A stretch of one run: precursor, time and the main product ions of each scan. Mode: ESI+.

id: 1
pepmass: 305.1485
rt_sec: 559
mz: [133.0968, 135.1200, 180.9548, 190.1127, 247.0882, 267.1091, 303.1175, 303.1926, 303.2311]
intensity: [286, 268, 256, 286, 256, 292, 445, 323, 999]

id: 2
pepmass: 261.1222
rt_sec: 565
mz: [131.0814, 156.0721, 215.1397, 227.1529, 259.0719, 259.1162, 259.2810]
intensity: [346, 282, 411, 572, 354, 523, 999]

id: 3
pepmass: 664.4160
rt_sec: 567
mz: [109.0599, 132.9883, 133.0915, 135.0061, 187.1139, 254.1401, 262.2518, 263.2485, 265.9610, 280.2082, 282.9563, 288.9221, 311.2907, 429.4220, 446.8315, 538.8184, 646.6166, 647.6161, 661.9092, 661.9587, 662.3735, 662.4411]
intensity: [330, 372, 495, 338, 355, 355, 355, 396, 363, 413, 355, 338, 561, 355, 470, 405, 925, 768, 363, 999, 338, 825]

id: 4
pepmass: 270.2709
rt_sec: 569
mz: [72.9882, 132.9906, 156.1716, 181.1334, 191.9933, 201.0391, 214.0845, 239.1415, 241.1305, 251.1955, 268.2964]
intensity: [701, 701, 789, 736, 999, 631, 964, 613, 876, 666, 789]

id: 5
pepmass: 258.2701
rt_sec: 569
mz: [177.1544, 189.0434, 215.9198, 228.9138, 244.0842, 256.2638, 256.2970]
intensity: [585, 439, 427, 622, 536, 999, 975]

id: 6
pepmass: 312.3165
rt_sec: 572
mz: [102.0425, 131.1064, 176.0701, 286.1789, 297.1484, 310.0982, 310.3048]
intensity: [959, 899, 999, 760, 880, 919, 999]

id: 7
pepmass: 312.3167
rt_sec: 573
mz: [142.1192, 224.8225, 226.9459, 242.2594, 244.9148, 281.2718, 296.2982, 310.2278, 310.3078]
intensity: [513, 460, 473, 618, 460, 460, 592, 736, 999]

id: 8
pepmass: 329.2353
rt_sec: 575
mz: [147.1182, 169.8784, 229.0193, 239.2432, 274.8780, 289.1559, 303.8891]
intensity: [948, 999, 762, 881, 711, 610, 762]

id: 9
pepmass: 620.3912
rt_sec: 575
mz: [144.0809, 158.9652, 173.0756, 226.9531, 233.1909, 270.7171, 337.2287, 347.1857, 358.2663, 362.9292, 380.2934, 430.9331, 451.2131, 468.7874, 483.2792, 485.9119, 609.4280, 617.3619, 617.9343, 618.3743, 618.4238, 618.6339]
intensity: [741, 548, 505, 999, 526, 473, 548, 473, 559, 848, 548, 451, 591, 462, 515, 602, 967, 473, 526, 602, 709, 451]

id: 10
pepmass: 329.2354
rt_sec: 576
mz: [111.0852, 127.1474, 161.1293, 162.9099, 167.0838, 192.9432, 224.9662, 244.8966, 261.1288, 268.3064, 290.0807, 313.2640, 327.3807]
intensity: [461, 439, 516, 428, 384, 395, 483, 384, 483, 571, 549, 538, 999]

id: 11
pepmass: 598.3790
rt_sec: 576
mz: [191.1369, 200.1093, 218.9659, 226.9497, 243.1186, 259.0781, 272.1894, 287.0553, 324.9370, 342.2574, 377.2304, 436.2205, 483.3321, 511.2095, 550.2702, 587.8945, 594.8337, 595.2983, 595.3828, 595.9339, 596.3889, 596.5540]
intensity: [281, 301, 281, 329, 281, 281, 335, 335, 294, 281, 329, 342, 288, 281, 322, 753, 322, 349, 999, 465, 869, 383]

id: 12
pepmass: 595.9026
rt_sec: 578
mz: [189.1200, 226.9490, 287.1493, 320.8637, 324.1371, 329.2659, 353.2217, 363.9341, 391.9016, 395.9142, 421.2433, 445.3649, 456.8350, 461.2647, 509.3298, 539.5902, 558.5484, 561.4114, 586.4230, 592.3118, 593.3238, 594.3669]
intensity: [608, 579, 868, 608, 680, 535, 723, 535, 680, 752, 593, 535, 666, 550, 564, 593, 593, 680, 608, 651, 999, 666]

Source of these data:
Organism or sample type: Cyanobacteria
Acquired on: maXis
Preparation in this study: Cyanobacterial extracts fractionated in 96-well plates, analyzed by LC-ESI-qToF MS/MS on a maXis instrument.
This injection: method: LC-ESI-qToF MS/MS, maXis
Project: Cyanobacteria
